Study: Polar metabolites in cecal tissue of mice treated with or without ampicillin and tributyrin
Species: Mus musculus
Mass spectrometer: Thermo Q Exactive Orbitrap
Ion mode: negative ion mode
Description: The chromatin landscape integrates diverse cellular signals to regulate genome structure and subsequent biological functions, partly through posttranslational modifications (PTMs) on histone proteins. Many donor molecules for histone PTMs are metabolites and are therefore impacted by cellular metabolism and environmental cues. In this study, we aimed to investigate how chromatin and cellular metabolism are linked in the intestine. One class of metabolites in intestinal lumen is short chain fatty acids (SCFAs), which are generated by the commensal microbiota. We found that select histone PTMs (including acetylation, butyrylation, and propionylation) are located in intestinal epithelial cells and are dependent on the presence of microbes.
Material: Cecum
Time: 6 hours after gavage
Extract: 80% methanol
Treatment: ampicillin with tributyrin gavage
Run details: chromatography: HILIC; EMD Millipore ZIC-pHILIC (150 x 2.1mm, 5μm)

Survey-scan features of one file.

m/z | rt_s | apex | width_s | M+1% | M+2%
399.046 | 988 | 5.3e4 | 16 | - | -
303.013 | 988 | 4.6e4 | 17 | - | -
207.999 | 990 | 1.6e5 | 18 | - | -
319.115 | 990 | 1.2e5 | 14 | 17 | -
253.050 | 990 | 5.3e4 | 16 | - | -
130.984 | 990 | 4.2e4 | 42 | - | -
333.059 | 992 | 4.0e5 | 16 | 10 | -
229.012 | 992 | 2.1e5 | 27 | - | -
113.024 | 992 | 1.2e5 | 29 | - | -
116.035 | 992 | 9.5e4 | 202 | - | -
233.078 | 992 | 6.0e4 | 14 | - | -
160.025 | 994 | 2.6e5 | 14 | 6 | -
291.072 | 994 | 1.4e5 | 12 | - | -
84.991 | 994 | 8.1e4 | 93 | - | -
178.978 | 994 | 7.3e4 | 78 | - | -
185.007 | 994 | 6.3e4 | 36 | - | -
100.004 | 994 | 5.9e4 | 289 | - | -
166.054 | 994 | 4.7e4 | 156 | - | -
483.126 | 994 | 7.9e4 | 19 | 22 | 5
116.929 | 996 | 5.9e4 | 25 | - | -
644.182 | 996 | 5.7e4 | 16 | 22 | 9
194.997 | 998 | 1.5e5 | 16 | - | -
221.060 | 998 | 5.2e4 | 17 | - | -
105.019 | 1000 | 1.2e5 | 82 | - | -
237.989 | 1000 | 1.0e5 | 14 | - | -
322.045 | 1000 | 9.1e4 | 16 | - | -
198.918 | 1000 | 5.0e4 | 21 | - | -
207.015 | 1002 | 2.9e5 | 19 | 9 | -
254.913 | 1002 | 1.2e5 | 13 | - | -
216.928 | 1002 | 8.4e4 | 15 | - | -
453.069 | 1002 | 6.9e4 | 19 | 16 | -
62.997 | 1003 | 1.5e5 | 276 | - | -
314.905 | 1003 | 7.3e4 | 13 | - | -
334.880 | 1003 | 6.0e4 | 10 | - | -
210.008 | 1003 | 5.9e4 | 13 | - | -
326.989 | 1003 | 4.8e4 | 11 | - | -
232.902 | 1003 | 4.3e4 | 13 | - | -
699.116 | 1004 | 9.3e4 | 13 | 21 | 9
314.019 | 1005 | 4.1e5 | 19 | 10 | -
356.999 | 1005 | 1.5e5 | 11 | - | -
292.923 | 1005 | 1.5e5 | 13 | - | -
96.960 | 1005 | 1.2e5 | 11 | - | -
387.115 | 1005 | 1.1e5 | 17 | 20 | -
196.895 | 1005 | 1.1e5 | 13 | - | -
195.992 | 1005 | 5.0e4 | 13 | - | -
519.052 | 1006 | 7.5e4 | 11 | 12 | -
134.047 | 1007 | 3.0e5 | 119 | - | -
167.002 | 1007 | 8.0e4 | 13 | - | -
341.109 | 1007 | 6.2e4 | 21 | - | -
261.038 | 1007 | 5.5e4 | 11 | - | -
170.997 | 1007 | 4.9e4 | 15 | - | -
125.900 | 1007 | 4.3e4 | 17 | - | -
503.162 | 1008 | 3.8e5 | 21 | 20 | 5
549.167 | 1008 | 1.6e5 | 22 | 20 | -
525.035 | 1008 | 7.6e4 | 17 | 26 | 12
439.086 | 1009 | 2.3e5 | 13 | - | -
541.029 | 1009 | 2.3e5 | 17 | 23 | -
597.056 | 1009 | 6.9e4 | 15 | 38 | 10
443.141 | 1009 | 4.9e4 | 19 | 17 | -
519.156 | 1009 | 4.7e4 | 18 | 16 | -
861.169 | 1011 | 4.2e5 | 20 | 29 | 11
806.234 | 1011 | 1.3e5 | 20 | 31 | -
182.997 | 1013 | 4.7e5 | 15 | 5 | -
168.991 | 1013 | 2.6e5 | 16 | - | -
560.140 | 1013 | 2.5e5 | 18 | 23 | 6
831.180 | 1013 | 7.0e4 | 22 | - | -
701.192 | 1013 | 6.9e4 | 16 | 32 | 34
785.175 | 1013 | 4.4e4 | 18 | 36 | -
673.201 | 1013 | 4.2e4 | 18 | 34 | -
133.064 | 1015 | 1.6e5 | 7 | - | -
72.995 | 1015 | 1.3e5 | 5 | - | -
154.087 | 1015 | 6.3e4 | 275 | - | -
203.104 | 1015 | 4.3e4 | 15 | - | -
691.211 | 1015 | 1.5e5 | 18 | 33 | 10
841.170 | 1015 | 6.0e4 | 22 | 31 | -
835.213 | 1015 | 4.5e4 | 15 | 43 | -
353.072 | 1016 | 4.8e4 | 26 | - | -
136.022 | 1016 | 4.3e4 | 19 | - | -
779.208 | 1017 | 7.6e4 | 18 | - | -
795.182 | 1017 | 5.2e4 | 18 | 28 | 14
72.995 | 1018 | 3.2e5 | 15 | - | -
133.114 | 1018 | 4.4e4 | 20 | - | -
799.237 | 1019 | 1.8e5 | 15 | 33 | 13
629.135 | 1019 | 1.4e5 | 17 | 25 | -
128.010 | 1020 | 3.9e5 | 26 | - | -
274.025 | 1020 | 2.0e5 | 15 | - | -
308.992 | 1020 | 7.4e4 | 15 | - | -
159.011 | 1020 | 4.4e4 | 9 | - | -
72.993 | 1022 | 3.6e5 | 20 | - | -
133.064 | 1022 | 2.0e5 | 13 | - | -
132.965 | 1024 | 1.3e5 | 11 | - | -
230.991 | 1024 | 8.6e4 | 17 | - | -
135.021 | 1024 | 8.4e4 | 20 | - | -
349.022 | 1024 | 5.6e4 | 17 | - | -
181.072 | 1024 | 5.5e4 | 206 | - | -
153.000 | 1026 | 1.2e5 | 30 | - | -
772.219 | 1026 | 4.7e4 | 31 | 32 | 14
72.995 | 1028 | 2.2e5 | 6 | - | -
289.033 | 1028 | 6.5e4 | 22 | - | -
72.017 | 1028 | 5.3e4 | 21 | - | -
